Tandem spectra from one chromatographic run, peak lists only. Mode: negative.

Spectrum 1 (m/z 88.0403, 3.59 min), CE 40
Ion m/z | rel. int. %
88.0404 | 100
59.0140 | 15
71.0140 | 5

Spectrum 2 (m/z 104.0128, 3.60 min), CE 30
Ion m/z | rel. int. %
75.0090 | 100
58.0293 | 45
59.0140 | 41
56.4617 | 33
101.6009 | 32
99.5546 | 25

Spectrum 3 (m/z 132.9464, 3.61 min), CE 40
Ion m/z | rel. int. %
59.0139 | 100
132.9471 | 7
66.0099 | 3
126.9763 | 3
55.9264 | 2

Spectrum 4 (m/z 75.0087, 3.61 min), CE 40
Ion m/z | rel. int. %
75.0088 | 100
72.9933 | 5
70.9654 | 2
73.4181 | 2

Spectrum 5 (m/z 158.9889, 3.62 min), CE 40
Ion m/z | rel. int. %
59.0139 | 100
116.9286 | 13
114.9203 | 8
61.0180 | 5
114.9492 | 4
99.9258 | 3

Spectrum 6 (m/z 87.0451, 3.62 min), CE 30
Ion m/z | rel. int. %
87.0452 | 100
59.0139 | 69
52.7603 | 59
65.8359 | 55
83.3654 | 50

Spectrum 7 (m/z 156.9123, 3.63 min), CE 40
Ion m/z | rel. int. %
59.0138 | 100

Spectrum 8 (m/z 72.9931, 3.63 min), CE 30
Ion m/z | rel. int. %
72.9932 | 100
50.4204 | 7
63.4903 | 6
55.6723 | 6

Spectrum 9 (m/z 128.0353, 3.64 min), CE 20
Ion m/z | rel. int. %
128.0354 | 100
84.0456 | 1

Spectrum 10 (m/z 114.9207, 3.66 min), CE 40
Ion m/z | rel. int. %
114.9204 | 100
59.0141 | 19
84.9391 | 9
87.0343 | 9
99.9267 | 7
76.9110 | 6

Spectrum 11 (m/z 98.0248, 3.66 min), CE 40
Ion m/z | rel. int. %
98.0246 | 100
70.0301 | 9
91.4459 | 5
62.1744 | 5

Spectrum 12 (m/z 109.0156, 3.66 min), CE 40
Ion m/z | rel. int. %
109.0156 | 100
66.0100 | 8

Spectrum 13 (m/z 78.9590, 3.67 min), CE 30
Ion m/z | rel. int. %
78.9594 | 100
60.4570 | 27

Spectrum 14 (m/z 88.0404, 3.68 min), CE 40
Ion m/z | rel. int. %
88.0405 | 100
59.0140 | 23

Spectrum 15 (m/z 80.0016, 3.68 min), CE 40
Ion m/z | rel. int. %
80.0016 | 100
59.1613 | 3
73.6498 | 2
71.8356 | 2

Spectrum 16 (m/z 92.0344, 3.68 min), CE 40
Ion m/z | rel. int. %
61.0206 | 100
92.0342 | 60
66.0100 | 35
74.0242 | 31
65.0147 | 27
75.9901 | 7

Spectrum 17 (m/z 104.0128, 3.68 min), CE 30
Ion m/z | rel. int. %
58.0292 | 100
75.0089 | 78
76.0397 | 46
59.0139 | 42
87.0279 | 40
52.0345 | 34

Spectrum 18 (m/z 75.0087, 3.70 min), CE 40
Ion m/z | rel. int. %
75.0087 | 100
72.9930 | 5
64.1465 | 3

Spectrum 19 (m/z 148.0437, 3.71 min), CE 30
Ion m/z | rel. int. %
72.2865 | 100
121.7011 | 90
127.6000 | 90
82.4314 | 89

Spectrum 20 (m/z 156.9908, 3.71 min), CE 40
Ion m/z | rel. int. %
59.0139 | 100

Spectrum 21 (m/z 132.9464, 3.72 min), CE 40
Ion m/z | rel. int. %
59.0139 | 100
66.0099 | 13
59.9746 | 9

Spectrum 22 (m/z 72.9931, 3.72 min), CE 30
Ion m/z | rel. int. %
73.0295 | 100
72.9932 | 40

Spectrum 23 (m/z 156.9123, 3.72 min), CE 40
Ion m/z | rel. int. %
59.0139 | 100

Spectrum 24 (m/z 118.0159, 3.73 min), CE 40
Ion m/z | rel. int. %
118.0160 | 100
74.0248 | 83
90.0099 | 29
89.0431 | 25
60.0447 | 9
66.0098 | 9
100.9260 | 8
58.0290 | 7
72.0089 | 4
60.9919 | 3

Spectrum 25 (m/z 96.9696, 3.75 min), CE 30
Ion m/z | rel. int. %
78.9592 | 100
96.9699 | 76
64.8821 | 16

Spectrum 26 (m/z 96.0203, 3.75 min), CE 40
Ion m/z | rel. int. %
96.0204 | 100
60.7823 | 2
61.7464 | 2

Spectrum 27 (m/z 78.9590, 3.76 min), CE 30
Ion m/z | rel. int. %
78.9593 | 100
56.3461 | 22

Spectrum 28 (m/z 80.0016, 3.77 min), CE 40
Ion m/z | rel. int. %
80.0016 | 100
72.2451 | 3
57.5098 | 2

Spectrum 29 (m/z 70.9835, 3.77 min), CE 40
Ion m/z | rel. int. %
70.9836 | 100
71.0139 | 66

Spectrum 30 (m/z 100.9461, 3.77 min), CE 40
Ion m/z | rel. int. %
100.9462 | 100
73.0296 | 5
59.0138 | 4
55.0190 | 2
61.9213 | 2

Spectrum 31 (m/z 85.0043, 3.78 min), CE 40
Ion m/z | rel. int. %
70.9835 | 100
58.9961 | 8
73.7302 | 6

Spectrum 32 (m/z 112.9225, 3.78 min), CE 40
Ion m/z | rel. int. %
68.9958 | 100
112.9226 | 26
85.0295 | 10
57.0348 | 4
55.0190 | 3

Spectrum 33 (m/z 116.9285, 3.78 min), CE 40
Ion m/z | rel. int. %
74.0248 | 100
100.9259 | 60
90.0099 | 48
66.0098 | 9
61.9884 | 5

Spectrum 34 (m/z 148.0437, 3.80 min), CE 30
Ion m/z | rel. int. %
70.9836 | 100
86.0071 | 76
86.0250 | 50
98.0254 | 31

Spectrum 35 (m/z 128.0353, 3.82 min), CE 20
Ion m/z | rel. int. %
128.0353 | 100
84.0455 | 1

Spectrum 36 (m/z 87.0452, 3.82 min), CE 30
Ion m/z | rel. int. %
87.0453 | 100
56.9492 | 49
58.4212 | 41
83.3672 | 37

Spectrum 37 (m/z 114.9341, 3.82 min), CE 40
Ion m/z | rel. int. %
114.9344 | 100
97.9315 | 21
99.9258 | 12
84.9389 | 6
86.9547 | 4
59.0140 | 3

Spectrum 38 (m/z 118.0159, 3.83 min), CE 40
Ion m/z | rel. int. %
118.0157 | 100
100.9259 | 80
74.0247 | 39
90.0098 | 36
66.0099 | 7
74.0329 | 5

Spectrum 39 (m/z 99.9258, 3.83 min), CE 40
Ion m/z | rel. int. %
99.9258 | 100
97.1425 | 4

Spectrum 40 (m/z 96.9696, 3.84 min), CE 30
Ion m/z | rel. int. %
78.9592 | 100
96.9698 | 73

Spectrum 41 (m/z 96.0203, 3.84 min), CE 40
Ion m/z | rel. int. %
96.0204 | 100
56.8467 | 2
84.8385 | 2
69.0097 | 2
84.2014 | 2

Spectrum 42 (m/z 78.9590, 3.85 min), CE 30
Ion m/z | rel. int. %
78.9591 | 100
61.3128 | 18
51.7070 | 17

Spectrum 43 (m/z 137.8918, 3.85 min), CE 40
Ion m/z | rel. int. %
137.8919 | 100
61.9884 | 11
100.9261 | 5
110.0249 | 2
100.9351 | 2

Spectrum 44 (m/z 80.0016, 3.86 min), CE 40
Ion m/z | rel. int. %
80.0017 | 100
54.3204 | 2
65.0797 | 2

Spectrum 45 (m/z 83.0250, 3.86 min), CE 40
Ion m/z | rel. int. %
83.0250 | 100
68.0016 | 8

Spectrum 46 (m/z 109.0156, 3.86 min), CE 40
Ion m/z | rel. int. %
109.0157 | 100
66.0098 | 8

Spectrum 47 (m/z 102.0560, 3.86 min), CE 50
Ion m/z | rel. int. %
72.3182 | 100
102.0563 | 96
55.0312 | 81
96.2239 | 76

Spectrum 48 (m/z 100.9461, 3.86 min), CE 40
Ion m/z | rel. int. %
100.9462 | 100
73.0295 | 6
59.0140 | 6
82.9972 | 2
57.0348 | 2

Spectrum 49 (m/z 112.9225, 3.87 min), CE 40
Ion m/z | rel. int. %
68.9958 | 100
112.9225 | 21
85.0296 | 7
57.0348 | 3
55.0191 | 2

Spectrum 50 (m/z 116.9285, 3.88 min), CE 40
Ion m/z | rel. int. %
100.9259 | 100
74.0248 | 44
90.0097 | 40
66.0100 | 10

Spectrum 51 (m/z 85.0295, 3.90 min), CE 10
Ion m/z | rel. int. %
85.0296 | 100
57.0349 | 25

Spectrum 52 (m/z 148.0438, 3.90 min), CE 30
Ion m/z | rel. int. %
113.8411 | 100
60.0158 | 93

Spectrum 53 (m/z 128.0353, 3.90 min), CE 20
Ion m/z | rel. int. %
128.0354 | 100
84.0455 | 1

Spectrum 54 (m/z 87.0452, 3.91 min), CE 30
Ion m/z | rel. int. %
87.0458 | 100
74.1444 | 58
57.5386 | 54
61.3234 | 53
53.6411 | 49

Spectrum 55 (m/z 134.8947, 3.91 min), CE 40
Ion m/z | rel. int. %
134.8948 | 100
99.9259 | 4
66.0098 | 2
93.0207 | 1
108.0315 | 1

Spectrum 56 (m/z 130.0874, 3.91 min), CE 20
Ion m/z | rel. int. %
130.0874 | 100
88.0403 | 1

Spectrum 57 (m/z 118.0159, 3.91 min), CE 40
Ion m/z | rel. int. %
118.0159 | 100
100.9260 | 39
90.0098 | 34
74.0249 | 24
66.0097 | 7

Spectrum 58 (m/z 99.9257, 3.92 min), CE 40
Ion m/z | rel. int. %
99.9258 | 100
54.3394 | 2
55.6912 | 2
87.7725 | 2
51.2158 | 2
62.7789 | 2

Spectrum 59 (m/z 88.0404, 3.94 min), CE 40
Ion m/z | rel. int. %
88.0403 | 100
77.1660 | 8

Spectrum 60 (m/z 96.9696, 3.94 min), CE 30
Ion m/z | rel. int. %
78.9591 | 100
96.9699 | 68
94.1260 | 17

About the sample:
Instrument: Thermo Orbitrap Exploris 120
Run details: run type: pooled QC; chromatography: HILIC; Atlantis Premier BEH Z-HILIC Column (2.1 × 100 mm, 1.7 μm); material: Colon
Dataset: Metabolic Flux Analysis of Glycolysis and the Pentose Phosphate Pathway Using U-¹³C-Glucose Stable Isotope Tracing in WT type and TIGAR-knockout HIEC-6 cells
Accession: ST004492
